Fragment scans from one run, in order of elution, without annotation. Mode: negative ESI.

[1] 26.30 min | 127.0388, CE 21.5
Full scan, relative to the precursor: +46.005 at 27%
(83.0487) 1000, (127.0387) 527

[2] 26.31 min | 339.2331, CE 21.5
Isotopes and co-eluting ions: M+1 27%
(339.2331) 1000, (163.1115) 33

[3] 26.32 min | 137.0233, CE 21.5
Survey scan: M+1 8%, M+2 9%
(137.0234) 1000, (93.0331) 772, (92.8777) 99, (126.9070) 87

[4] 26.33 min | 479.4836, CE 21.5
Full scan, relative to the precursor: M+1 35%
(479.4835) 1000, (53.2771) 57

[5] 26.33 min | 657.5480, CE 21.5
(479.4836) 1000

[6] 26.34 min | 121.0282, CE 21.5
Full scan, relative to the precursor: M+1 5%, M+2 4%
(121.0282) 1000, (70.8073) 109, (94.0281) 41, (50.3478) 14

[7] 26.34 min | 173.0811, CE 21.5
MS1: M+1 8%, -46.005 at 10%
(173.0811) 1000, (111.0802) 648, (129.8780) 157, (59.0123) 90, (129.0906) 77,
(99.9245) 70, (145.0345) 63, (115.9196) 63, (116.9266) 57, (129.0545) 39,
(155.8855) 39, (111.0440) 33, (112.0839) 29, (64.0341) 28

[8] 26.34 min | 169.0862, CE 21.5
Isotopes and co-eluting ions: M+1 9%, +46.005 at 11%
(125.0959) 1000, (169.0861) 416, (71.0632) 184, (125.0593) 100, (71.0486) 89,
(97.0642) 60, (123.0801) 52, (74.0595) 35, (117.9614) 34, (106.9160) 33

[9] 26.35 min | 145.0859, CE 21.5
(115.9194) 1000, (100.9322) 391, (101.0593) 136, (70.0480) 119, (83.0487) 117,
(145.0860) 106, (116.9196) 102, (99.0800) 74, (99.9244) 55, (101.9324) 53,
(116.9275) 53

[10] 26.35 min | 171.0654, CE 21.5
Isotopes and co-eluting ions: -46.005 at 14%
(127.0753) 1000, (171.0655) 501, (127.1113) 183, (109.0644) 131, (83.0488) 122,
(125.0960) 118, (112.9843) 95, (116.8637) 80

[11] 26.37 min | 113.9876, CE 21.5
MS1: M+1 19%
(68.9943) 1000, (69.9976) 799, (68.9364) 484, (113.9876) 165, (97.9301) 83,
(59.0487) 47, (57.0330) 38

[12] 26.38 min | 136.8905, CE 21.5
(136.8907) 1000, (69.9674) 348, (93.0331) 333, (108.8981) 39, (112.9510) 37,
(108.0203) 33

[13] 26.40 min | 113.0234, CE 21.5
(68.9943) 1000

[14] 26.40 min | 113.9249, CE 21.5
(68.9943) 1000, (69.9976) 994, (68.9765) 512, (113.9250) 480, (97.9296) 82,
(57.0330) 49, (59.0486) 39

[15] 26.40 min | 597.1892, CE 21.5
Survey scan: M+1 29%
(158.9744) 1000, (115.9195) 458, (100.9324) 159, (112.9843) 97, (331.6589) 46,
(346.8929) 43, (419.6527) 39, (372.3926) 37, (54.9339) 32

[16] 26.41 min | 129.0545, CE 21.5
(85.0280) 1000, (129.0542) 351, (101.0231) 341, (99.9243) 332, (84.9835) 232,
(90.0434) 208

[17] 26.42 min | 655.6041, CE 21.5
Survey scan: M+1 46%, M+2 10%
(655.6038) 1000, (611.6131) 60, (72.8468) 56, (72.8422) 11

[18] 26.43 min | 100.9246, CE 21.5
(100.9322) 1000, (100.9246) 543, (99.9244) 333, (101.0229) 16

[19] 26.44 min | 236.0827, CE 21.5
(178.0399) 1000, (176.0244) 699, (103.9189) 360, (174.0085) 318, (91.9299) 206,
(236.0833) 205, (190.9274) 151, (203.9402) 145, (87.9238) 132, (145.9305) 121,
(203.8641) 120, (204.9398) 97, (107.9250) 93, (135.9926) 90

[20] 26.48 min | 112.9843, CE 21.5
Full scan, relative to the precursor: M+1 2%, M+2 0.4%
(68.9943) 1000, (112.9843) 93

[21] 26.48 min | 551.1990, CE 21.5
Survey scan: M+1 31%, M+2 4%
(112.9843) 1000, (68.9942) 108

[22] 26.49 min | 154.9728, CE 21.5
(112.9842) 1000, (60.9856) 252, (68.9942) 159, (58.9899) 101, (110.9832) 84,
(154.9729) 61

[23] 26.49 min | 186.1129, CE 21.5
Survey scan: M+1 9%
(186.1128) 1000, (125.0959) 564, (158.8920) 485, (142.8970) 299, (139.8881) 127,
(141.9037) 105, (127.8884) 79, (70.9176) 68, (70.9131) 63, (97.9138) 46,
(125.0594) 25, (169.0858) 24, (143.0699) 21, (71.0301) 17

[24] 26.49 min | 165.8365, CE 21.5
(165.8364) 1000, (109.0863) 15, (151.9183) 14

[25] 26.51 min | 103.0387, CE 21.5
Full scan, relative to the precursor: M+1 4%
(57.0331) 1000, (103.0386) 294, (59.0486) 227, (100.9245) 131, (61.9869) 96

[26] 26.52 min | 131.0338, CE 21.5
(87.0436) 1000, (69.9467) 860, (113.9251) 490, (131.0339) 315, (85.0645) 313,
(99.9245) 218, (69.9509) 144

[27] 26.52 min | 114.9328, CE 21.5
(114.9328) 1000, (99.9243) 463, (68.9943) 347, (97.9299) 103, (71.0488) 51,
(71.0123) 36

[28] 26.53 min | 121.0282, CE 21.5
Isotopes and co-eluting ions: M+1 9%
(121.0282) 1000, (70.3772) 164, (94.0281) 20, (113.2654) 20, (58.1742) 19,
(118.1928) 18, (87.8017) 17

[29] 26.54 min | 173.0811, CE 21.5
(173.0810) 1000, (111.0802) 548, (129.8780) 420, (70.9479) 142, (59.0122) 91,
(116.9274) 90, (99.9242) 72, (115.9195) 59, (129.0909) 51, (154.9457) 40,
(128.8795) 36, (129.0547) 34, (144.9344) 33, (96.9713) 31

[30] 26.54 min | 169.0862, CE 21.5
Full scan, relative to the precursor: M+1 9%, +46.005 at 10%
(125.0959) 1000, (169.0861) 385, (70.0488) 216, (70.0445) 153, (71.0487) 99,
(125.0596) 92, (134.8646) 64, (97.0647) 57, (83.0488) 44, (123.0802) 42,
(141.0902) 35, (97.1034) 33

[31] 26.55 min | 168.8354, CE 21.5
(125.0960) 1000, (168.8354) 661, (69.9733) 432, (97.0644) 98, (125.0595) 84,
(71.0489) 82, (123.0802) 55, (144.9599) 40, (79.1139) 39, (91.1252) 35

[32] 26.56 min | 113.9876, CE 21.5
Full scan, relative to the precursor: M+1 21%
(68.9943) 1000, (69.9976) 987, (113.9877) 210, (97.9298) 83, (57.0330) 48,
(70.0281) 38, (97.8854) 32, (110.0795) 31

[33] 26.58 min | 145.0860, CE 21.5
(115.9194) 1000, (100.9321) 385, (101.0595) 148, (83.0488) 142, (145.0859) 122,
(116.9194) 122, (99.0801) 49, (99.9242) 46, (116.9273) 45

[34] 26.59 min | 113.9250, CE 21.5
(68.9943) 1000, (69.9976) 802, (113.9249) 567, (97.9298) 85, (59.0486) 43

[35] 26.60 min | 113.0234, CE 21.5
(68.9943) 1000

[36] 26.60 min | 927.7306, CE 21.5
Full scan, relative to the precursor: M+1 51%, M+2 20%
(378.9002) 1000, (537.4797) 944, (887.6262) 880, (69.0764) 808, (298.9057) 804,
(206.1821) 795, (72.0866) 794

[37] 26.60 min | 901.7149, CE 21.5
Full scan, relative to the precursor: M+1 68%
(70.6486) 1000, (70.6444) 351, (104.9854) 206, (184.8909) 201, (442.6415) 199,
(75.2482) 198, (186.4248) 198, (137.4860) 187

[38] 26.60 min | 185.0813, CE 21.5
(156.8939) 1000, (68.9354) 639, (140.8988) 583, (68.9397) 551, (185.0810) 397,
(141.0911) 390, (125.0958) 171, (138.8894) 164, (127.8879) 91, (139.8885) 83,
(123.0802) 54, (167.0702) 49, (97.0648) 48, (141.9038) 42

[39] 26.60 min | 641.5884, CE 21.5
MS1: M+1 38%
(641.5881) 1000, (597.6024) 50, (159.0839) 27, (515.2430) 26, (101.1265) 26,
(130.0680) 23, (121.0235) 22, (70.0875) 20, (70.8879) 18

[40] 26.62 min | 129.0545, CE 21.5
(85.0281) 1000, (99.9242) 448, (70.0798) 237, (52.9325) 229

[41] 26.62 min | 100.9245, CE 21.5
(100.9246) 1000, (86.1023) 18

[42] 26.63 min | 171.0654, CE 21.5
(127.0752) 1000, (171.0654) 549, (127.1118) 186, (109.0643) 108, (84.0791) 88,
(111.0797) 87

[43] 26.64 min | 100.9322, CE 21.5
(100.9322) 1000, (100.9246) 552, (99.9244) 318, (100.9440) 129, (101.0228) 17,
(100.9661) 16, (100.9023) 13

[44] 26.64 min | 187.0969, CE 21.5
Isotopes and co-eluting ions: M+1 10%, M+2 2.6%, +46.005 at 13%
(187.0969) 1000, (125.0959) 517, (159.8928) 273, (143.8979) 171, (158.8920) 164,
(142.8972) 127, (99.9240) 43, (115.9192) 34, (126.0995) 32, (116.9269) 28,
(169.0860) 27, (143.0704) 19, (59.0123) 18, (125.0595) 17

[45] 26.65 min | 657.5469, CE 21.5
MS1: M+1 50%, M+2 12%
(479.4834) 1000

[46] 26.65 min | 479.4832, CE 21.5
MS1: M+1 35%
(479.4835) 1000, (53.2770) 59, (70.2659) 13

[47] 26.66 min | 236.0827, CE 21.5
(178.0402) 1000, (176.0241) 707, (103.9191) 438, (70.9099) 291, (174.0086) 230,
(91.9300) 195, (145.9296) 192, (204.9402) 170, (203.9404) 163, (236.0840) 145,
(203.8650) 116, (112.9841) 102, (133.9771) 92, (190.9276) 84

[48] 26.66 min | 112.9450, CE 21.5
(68.9943) 1000

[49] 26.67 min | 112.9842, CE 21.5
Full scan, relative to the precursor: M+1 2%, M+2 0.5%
(68.9943) 1000, (112.9842) 94

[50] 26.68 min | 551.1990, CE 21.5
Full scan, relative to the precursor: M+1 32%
(112.9842) 1000, (68.9942) 97

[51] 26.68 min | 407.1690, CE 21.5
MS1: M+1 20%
(112.9843) 1000, (70.3296) 306, (68.9942) 49, (162.2704) 42, (138.3843) 42,
(91.9292) 41, (242.3476) 38, (188.5286) 35, (133.6642) 35, (107.7482) 32,
(65.5329) 32

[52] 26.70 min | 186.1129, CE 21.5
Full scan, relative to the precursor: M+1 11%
(186.1127) 1000, (125.0959) 513, (158.8920) 255, (142.8972) 141, (99.9241) 38,
(139.8878) 32, (127.8889) 23, (141.9042) 23, (142.1226) 18

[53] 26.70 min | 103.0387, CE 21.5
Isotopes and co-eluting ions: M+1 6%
(57.0331) 1000, (103.0385) 255, (59.0487) 235, (100.9245) 85

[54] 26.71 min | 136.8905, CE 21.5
(136.8905) 1000, (93.0331) 368, (71.0127) 177, (106.9411) 30

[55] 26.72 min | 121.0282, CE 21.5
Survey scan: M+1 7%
(121.0282) 1000, (70.3456) 86, (70.3500) 59, (94.0283) 38

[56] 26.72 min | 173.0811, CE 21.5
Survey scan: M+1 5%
(173.0811) 1000, (111.0802) 663, (129.8781) 187, (59.0123) 83, (129.0907) 59,
(127.1117) 48, (115.9196) 46, (116.9272) 44, (99.9243) 42, (155.0708) 40,
(129.0545) 37, (155.0341) 32, (120.0661) 26, (88.8742) 25

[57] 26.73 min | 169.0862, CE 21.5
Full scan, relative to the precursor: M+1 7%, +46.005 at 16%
(125.0958) 1000, (169.0862) 392, (125.0596) 105, (134.8640) 59, (97.0645) 54,
(71.0486) 48, (71.0124) 36

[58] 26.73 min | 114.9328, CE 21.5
(114.9327) 1000, (99.9244) 445, (68.9942) 374, (70.0453) 199, (70.0497) 122,
(97.9298) 92, (71.0123) 56, (71.0489) 36, (85.8649) 32, (74.1038) 29

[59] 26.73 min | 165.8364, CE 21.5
(165.8365) 1000, (71.0287) 118, (71.0245) 71, (149.0084) 52, (122.0600) 41,
(125.8692) 38, (55.8987) 32, (80.0038) 30

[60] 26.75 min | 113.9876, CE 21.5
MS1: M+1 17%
(68.9943) 1000, (69.9976) 946, (113.9876) 186, (97.9299) 80, (59.0488) 60,
(57.0331) 45

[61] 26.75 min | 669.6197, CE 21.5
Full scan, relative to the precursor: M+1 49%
(669.6197) 1000, (625.6292) 58, (74.4042) 55, (70.3747) 25, (74.3995) 12,
(391.2264) 5

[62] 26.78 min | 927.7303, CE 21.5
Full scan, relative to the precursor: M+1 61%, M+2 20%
(754.8804) 1000, (159.0872) 933, (339.3260) 904, (369.8027) 861, (297.0161) 844,
(304.8797) 817, (270.7341) 814

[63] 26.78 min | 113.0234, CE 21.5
(68.9943) 1000

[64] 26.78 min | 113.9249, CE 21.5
(68.9943) 1000, (69.9976) 967, (113.9249) 515, (97.9301) 69, (59.0487) 46,
(70.0284) 39, (57.0328) 31

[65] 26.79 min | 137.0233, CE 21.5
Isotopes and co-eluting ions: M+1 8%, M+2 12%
(93.0332) 1000, (137.0234) 846, (99.8670) 93, (114.0680) 84

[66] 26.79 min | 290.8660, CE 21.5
(258.8758) 1000, (164.8887) 121, (112.9843) 53, (243.1885) 33, (258.8484) 31

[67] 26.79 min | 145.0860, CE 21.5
(115.9194) 1000, (100.9322) 406, (101.0594) 150, (83.0487) 126, (116.9196) 105,
(145.0858) 82, (99.0799) 64, (99.9244) 55, (101.9325) 44, (116.9273) 37

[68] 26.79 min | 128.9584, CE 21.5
(85.0280) 1000, (101.0232) 327, (82.0934) 186

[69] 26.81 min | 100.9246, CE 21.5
(100.9246) 1000, (57.0328) 36

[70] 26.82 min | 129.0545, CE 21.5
(85.0279) 1000, (129.0544) 604, (99.9244) 329, (101.0234) 239, (84.9834) 229

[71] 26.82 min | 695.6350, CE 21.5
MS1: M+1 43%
(695.6351) 1000, (415.2251) 40, (279.2332) 37, (651.6506) 35, (152.9948) 27,
(207.9745) 26, (640.0501) 26, (356.2352) 23

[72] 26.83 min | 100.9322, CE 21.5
(100.9322) 1000, (51.8989) 10

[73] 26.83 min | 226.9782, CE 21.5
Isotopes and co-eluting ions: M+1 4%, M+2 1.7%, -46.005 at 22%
(112.9842) 1000, (68.9942) 81

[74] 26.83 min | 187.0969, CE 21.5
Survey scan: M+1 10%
(187.0969) 1000, (125.0959) 428, (159.8927) 179, (158.8920) 155, (143.8976) 125,
(142.8970) 94, (99.9241) 38, (126.0994) 29, (169.0862) 27, (59.0124) 24,
(143.0702) 24, (143.1066) 21, (116.9272) 18

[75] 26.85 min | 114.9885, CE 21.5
(68.9943) 1000, (99.9243) 724, (71.0651) 145, (114.9883) 133, (97.9298) 132,
(71.0608) 131, (59.0486) 78, (52.0718) 54, (71.0124) 49

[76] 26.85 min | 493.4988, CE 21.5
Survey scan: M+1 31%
(493.4995) 1000, (80.9644) 9, (285.7652) 9, (111.0913) 9, (182.1342) 8

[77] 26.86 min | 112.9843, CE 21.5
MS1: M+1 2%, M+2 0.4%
(68.9942) 1000, (112.9843) 98

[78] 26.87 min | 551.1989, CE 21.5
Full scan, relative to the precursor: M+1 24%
(112.9843) 1000, (68.9943) 125

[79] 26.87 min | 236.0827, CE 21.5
(178.0400) 1000, (176.0243) 952, (103.9187) 478, (174.0089) 370, (70.9110) 361,
(91.9299) 344, (190.9278) 236, (145.9299) 173, (236.0835) 172, (204.9401) 165,
(135.9926) 165, (203.8640) 133, (87.9241) 97, (203.9414) 97

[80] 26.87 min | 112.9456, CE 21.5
(68.9942) 1000

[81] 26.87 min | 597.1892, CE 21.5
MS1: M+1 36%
(158.9745) 1000, (115.9193) 456, (70.9768) 241, (100.9321) 130, (112.9838) 87,
(94.1277) 51

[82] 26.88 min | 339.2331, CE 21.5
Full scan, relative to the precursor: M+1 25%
(339.2330) 1000, (163.1116) 38

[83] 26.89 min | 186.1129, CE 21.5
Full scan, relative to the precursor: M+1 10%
(186.1127) 1000, (125.0959) 539, (158.8923) 165, (142.8972) 122, (139.8883) 41,
(141.9039) 33, (127.8881) 33, (143.0693) 23

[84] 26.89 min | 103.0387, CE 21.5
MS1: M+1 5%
(57.0331) 1000, (59.0487) 262, (103.0387) 212, (100.9243) 77

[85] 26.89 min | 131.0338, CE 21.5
(87.0437) 1000, (113.9249) 726, (131.0335) 491, (85.0645) 216, (69.0330) 165,
(75.0214) 135, (78.9767) 123

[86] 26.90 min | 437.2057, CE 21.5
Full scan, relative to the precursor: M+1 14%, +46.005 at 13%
(112.9843) 1000, (68.9943) 82, (196.9271) 37, (289.7653) 35, (66.0456) 34,
(67.0564) 33

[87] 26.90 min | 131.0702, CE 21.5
(87.0436) 1000, (113.9250) 781, (131.0700) 557, (99.9244) 431, (85.0644) 332,
(118.0103) 112, (78.8717) 98, (72.9160) 94

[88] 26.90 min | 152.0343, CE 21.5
(152.0343) 1000, (120.8959) 62, (91.9300) 60, (78.9577) 47

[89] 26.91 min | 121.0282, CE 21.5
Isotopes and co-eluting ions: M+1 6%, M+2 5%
(121.0282) 1000, (70.3460) 103, (70.3503) 41, (94.0284) 32, (92.7890) 21,
(103.4602) 20, (97.2681) 19, (67.7808) 17, (54.2718) 17

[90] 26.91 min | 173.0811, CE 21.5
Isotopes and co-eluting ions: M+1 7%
(173.0811) 1000, (111.0802) 559, (129.8781) 135, (59.0123) 80, (129.0907) 60,
(129.0548) 43, (99.9246) 40, (115.9193) 35, (116.9270) 35, (127.1120) 35,
(155.8862) 29, (73.9917) 24, (100.9319) 23

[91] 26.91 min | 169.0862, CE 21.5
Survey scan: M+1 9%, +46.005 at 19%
(125.0959) 1000, (169.0862) 562, (71.0488) 85, (97.0644) 80, (125.0595) 78,
(134.8644) 50, (123.0801) 42

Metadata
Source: Solanum lycopersicum
Instrument: Thermo Q Exactive Plus Orbitrap
Strain: Moneymaker
Method: C30 reversed phase, negative mode
Material: roots
Treatment: hypoxia (48 h waterlogging)
Extract: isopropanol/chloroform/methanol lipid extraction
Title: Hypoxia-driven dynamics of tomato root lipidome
